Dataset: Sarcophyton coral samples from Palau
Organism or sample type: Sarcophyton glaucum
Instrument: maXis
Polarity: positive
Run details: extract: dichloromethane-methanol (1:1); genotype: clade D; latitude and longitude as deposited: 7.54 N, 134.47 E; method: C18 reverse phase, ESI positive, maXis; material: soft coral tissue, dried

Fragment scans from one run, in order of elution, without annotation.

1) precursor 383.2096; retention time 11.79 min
mz,intensity
123.0129,119
135.0920,82
147.0927,80
209.0560,80
223.0721,73
237.0894,66
323.1866,112
324.1873,63
341.1995,93
383.2123,999

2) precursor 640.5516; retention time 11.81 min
mz,intensity
84.9948,149
144.0768,67
195.1526,80
236.1096,38
285.2614,36
297.1937,215
298.1974,45
356.2647,37
638.5367,144
640.5512,999

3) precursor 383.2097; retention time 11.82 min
mz,intensity
121.0711,51
137.0311,72
163.0482,47
251.1114,53
323.1842,200
324.1895,76
325.1960,121
341.1976,73
381.1861,68
383.2097,999

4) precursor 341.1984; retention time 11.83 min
mz,intensity
149.0675,41
183.0435,35
204.9663,54
209.0598,50
223.1179,39
298.2628,36
339.1833,146
341.1977,999

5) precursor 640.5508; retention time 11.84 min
mz,intensity
84.9945,131
144.0787,57
177.1402,34
195.1540,36
267.2544,40
295.1791,33
297.1935,232
298.1979,41
638.5363,112
640.5513,999

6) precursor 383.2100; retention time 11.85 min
mz,intensity
179.0828,58
181.0611,52
295.1380,85
323.1231,49
323.1843,52
324.1914,47
325.2048,93
341.1983,146
381.1845,101
383.2086,999

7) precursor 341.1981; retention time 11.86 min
mz,intensity
69.0331,35
161.0742,36
205.9859,43
339.1834,144
339.3266,38
341.1982,999

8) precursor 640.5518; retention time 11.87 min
mz,intensity
84.9953,102
109.0701,26
177.1409,55
195.1544,61
285.2650,36
297.1934,219
298.1958,51
356.2692,26
638.5342,135
640.5502,999

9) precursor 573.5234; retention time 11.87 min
mz,intensity
123.0524,36
179.1217,263
180.1243,50
293.1997,66
331.2523,148
332.2554,39
349.2649,218
350.2672,80
571.5063,34
573.5227,999

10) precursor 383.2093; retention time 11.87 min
mz,intensity
105.0395,96
121.0740,92
123.0873,96
323.1856,112
324.1910,88
325.2031,134
341.1964,158
342.2020,103
381.1965,81
383.2110,999

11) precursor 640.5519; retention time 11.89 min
mz,intensity
84.9945,212
144.0775,53
177.1410,80
195.1536,78
267.2540,50
285.2672,48
297.1942,278
637.5368,44
638.5344,126
640.5519,999

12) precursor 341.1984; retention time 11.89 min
mz,intensity
112.0935,53
183.0445,49
297.1699,49
297.3220,90
339.1802,385
341.1986,999

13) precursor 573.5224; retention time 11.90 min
mz,intensity
167.1209,31
179.1204,172
180.1264,49
281.1971,43
293.1965,51
321.2339,52
331.2545,128
349.2652,172
350.2667,62
573.5240,999

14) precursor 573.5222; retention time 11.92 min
mz,intensity
123.0530,43
147.0900,44
179.1230,247
180.1253,40
293.1986,72
303.2161,37
331.2482,105
349.2652,281
350.2662,44
573.5227,999

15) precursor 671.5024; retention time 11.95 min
mz,intensity
263.1107,999
264.1131,138
311.1335,39
383.3607,61
668.5536,55
669.3376,38
669.5587,81
671.5029,909

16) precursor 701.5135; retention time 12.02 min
mz,intensity
293.1229,999
294.1273,144
701.5132,773

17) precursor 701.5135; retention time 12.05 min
mz,intensity
293.1230,999
294.1267,158
701.5130,893

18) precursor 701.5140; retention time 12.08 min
mz,intensity
293.1228,999
294.1267,157
701.5144,773

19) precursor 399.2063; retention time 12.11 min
mz,intensity
95.0552,27
191.0468,18
212.1429,19
337.1508,19
339.1831,33
341.1945,34
397.2141,35
399.2067,999

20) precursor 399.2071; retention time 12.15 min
mz,intensity
123.0118,25
184.0488,30
184.8674,39
221.1029,34
329.1599,27
339.1903,27
396.4411,23
397.2031,40
399.2069,999

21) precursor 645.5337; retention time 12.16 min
mz,intensity
262.2374,141
264.2533,777
265.2575,128
280.2489,343
500.4773,209
502.4944,989
503.4979,418
518.4882,204
520.5055,999
521.5092,363

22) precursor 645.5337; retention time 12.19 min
mz,intensity
262.2380,148
264.2534,921
265.2559,172
280.2498,362
500.4789,206
502.4944,999
503.4978,405
518.4898,211
520.5056,995
521.5092,425

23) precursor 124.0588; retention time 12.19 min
mz,intensity
82.0306,22
83.0269,372
84.0114,27
106.0345,49
107.0306,101
121.0550,25
122.0667,127
124.0591,999

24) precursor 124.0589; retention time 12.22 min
mz,intensity
77.0029,42
83.0270,420
84.0307,73
106.0324,26
107.0289,105
108.0313,28
121.0587,30
122.0704,55
124.0582,999

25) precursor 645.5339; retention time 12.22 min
mz,intensity
262.2386,151
264.2539,748
265.2572,154
280.2493,320
500.4798,239
502.4943,882
503.4991,405
518.4897,238
520.5052,999
521.5089,375

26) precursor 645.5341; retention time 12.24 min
mz,intensity
262.2381,188
264.2536,853
265.2563,176
280.2501,384
500.4784,277
502.4951,940
503.4981,416
518.4901,317
520.5058,999
521.5092,411

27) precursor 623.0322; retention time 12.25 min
mz,intensity
393.9627,158
413.9674,90
415.9658,116
455.9817,145
475.9893,149
477.9843,290
540.0038,807
541.0056,121
558.0144,288
623.0311,999

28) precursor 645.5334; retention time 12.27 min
mz,intensity
262.2379,193
264.2531,804
265.2569,154
280.2495,352
500.4784,326
502.4946,966
503.4980,381
518.4907,323
520.5054,999
521.5094,424

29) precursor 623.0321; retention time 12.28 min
mz,intensity
393.9637,174
413.9689,102
415.9660,107
455.9819,143
475.9889,156
477.9840,329
540.0040,806
541.0062,88
558.0140,264
623.0313,999

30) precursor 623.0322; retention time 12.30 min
mz,intensity
331.9424,102
393.9633,175
413.9687,116
415.9662,88
455.9826,174
475.9887,152
477.9845,302
540.0038,802
558.0155,253
623.0319,999

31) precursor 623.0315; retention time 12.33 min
mz,intensity
393.9636,141
413.9697,115
415.9655,111
455.9812,147
475.9890,151
477.9843,317
540.0046,846
541.0053,101
558.0139,263
623.0319,999

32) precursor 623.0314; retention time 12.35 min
mz,intensity
331.9431,116
393.9630,197
413.9716,128
415.9641,111
455.9831,173
475.9882,210
477.9844,332
540.0033,934
558.0145,306
623.0317,999
